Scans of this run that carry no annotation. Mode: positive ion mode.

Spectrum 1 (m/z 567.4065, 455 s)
(541.2748, 276); (537.2526, 370); (517.4448, 234); (497.2411, 247);
(494.2300, 999); (481.2347, 302); (479.2381, 255); (475.7743, 242);
(474.2435, 247); (466.5707, 247); (466.2213, 251); (461.7867, 264);
(459.2857, 238); (424.2228, 289); (423.2179, 340); (362.9335, 315);
(284.1681, 276); (149.0969, 242)

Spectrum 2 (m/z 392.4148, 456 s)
(375.3040, 37); (374.3036, 107); (263.1799, 126); (262.1772, 999);
(261.1663, 46); (250.1777, 71); (192.1339, 36)

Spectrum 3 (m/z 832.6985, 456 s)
(734.4193, 617); (733.4116, 601); (716.4020, 528); (715.5312, 292);
(715.4072, 819); (708.3575, 320); (649.3638, 326); (648.3610, 949);
(593.2882, 399); (584.3696, 393); (551.3023, 286); (500.1663, 292);
(489.2971, 432); (470.2293, 640); (466.5364, 292); (452.2111, 999);
(193.1211, 281); (138.8306, 275)

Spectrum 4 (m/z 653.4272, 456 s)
(651.3503, 169); (651.2449, 999); (582.2446, 117); (567.2556, 136);
(566.9123, 82); (566.2463, 262); (565.2347, 156); (564.2337, 567);
(517.2187, 90); (515.2074, 192); (507.2383, 113); (506.2253, 82);
(505.2251, 201); (436.3807, 95); (421.2394, 88); (392.2598, 146);
(374.2551, 94); (236.1454, 97)

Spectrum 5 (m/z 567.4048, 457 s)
(565.3792, 651); (564.5129, 379); (529.0096, 386); (514.2229, 379);
(496.2462, 409); (495.2330, 999); (494.2636, 818); (494.2290, 523);
(493.2172, 371); (482.9318, 394); (482.2193, 605); (477.5816, 432);
(423.2510, 439); (392.3081, 605); (379.7464, 363); (214.9259, 598);
(188.0697, 394); (161.1281, 386)

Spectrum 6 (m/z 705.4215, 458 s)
(702.5567, 373); (688.1597, 319); (647.2340, 337); (646.2261, 608);
(584.2682, 367); (583.2589, 999); (569.2695, 500); (568.2688, 884);
(567.2557, 951); (552.2609, 307); (549.2507, 391); (539.2276, 421);
(525.2574, 493); (524.2395, 355); (329.0726, 319); (313.0060, 307);
(253.0172, 355); (245.2446, 289)

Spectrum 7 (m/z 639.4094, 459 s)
(639.4100, 254); (637.7578, 117); (621.5268, 121); (611.2426, 137);
(580.2396, 111); (565.2120, 222); (553.2413, 717); (552.2347, 999);
(537.2165, 143); (509.2544, 119); (507.2397, 174); (504.2079, 196);
(503.2110, 251); (494.2281, 280); (493.2204, 552); (374.2995, 105);
(305.2297, 105); (158.9643, 148)

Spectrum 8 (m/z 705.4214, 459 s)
(648.2249, 191); (647.2167, 230); (612.2672, 185); (584.2725, 185);
(583.2536, 550); (568.2631, 456); (567.2565, 999); (559.3819, 205);
(553.2382, 303); (525.2442, 334); (524.2385, 526); (523.2734, 174);
(484.7968, 171); (451.1557, 164); (445.1954, 195); (172.1117, 219);
(167.1029, 164); (114.0570, 167)

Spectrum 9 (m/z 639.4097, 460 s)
(639.4007, 90); (611.2498, 128); (566.2151, 99); (565.2074, 171);
(554.2415, 152); (553.2386, 287); (552.2367, 999); (551.2288, 83);
(538.2140, 65); (537.2119, 103); (521.2199, 81); (520.2061, 77);
(507.2372, 53); (504.2056, 106); (503.2058, 218); (494.2280, 114);
(493.2222, 345); (475.2068, 86)

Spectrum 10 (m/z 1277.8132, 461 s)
(641.2484, 120); (640.2471, 442); (639.2449, 999); (552.2368, 40)

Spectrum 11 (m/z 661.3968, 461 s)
(659.4652, 201); (658.5158, 254); (658.2898, 218); (657.5029, 265);
(582.2830, 397); (581.2886, 265); (559.2203, 222); (558.2161, 319);
(557.2168, 999); (537.2380, 211); (535.2290, 462); (508.2444, 211);
(504.2108, 226); (503.2062, 408); (374.2987, 215); (360.1805, 197);
(315.2135, 190); (175.1134, 208)

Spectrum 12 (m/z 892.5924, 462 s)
(890.8727, 738); (890.3882, 738); (889.8574, 529); (889.3472, 622);
(884.3698, 616); (806.3162, 890); (797.3154, 709); (754.8036, 717);
(730.3093, 934); (677.2861, 695); (626.2439, 818); (625.2476, 492);
(539.2106, 673); (453.1721, 644); (385.1417, 999); (367.1391, 948);
(297.0601, 587); (155.0700, 782)

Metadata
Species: Cyanobacteria
MS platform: maXis
Preparation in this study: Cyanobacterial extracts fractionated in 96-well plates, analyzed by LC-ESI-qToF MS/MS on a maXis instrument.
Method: LC-ESI-qToF MS/MS, maXis
Dataset: Cyanobacteria
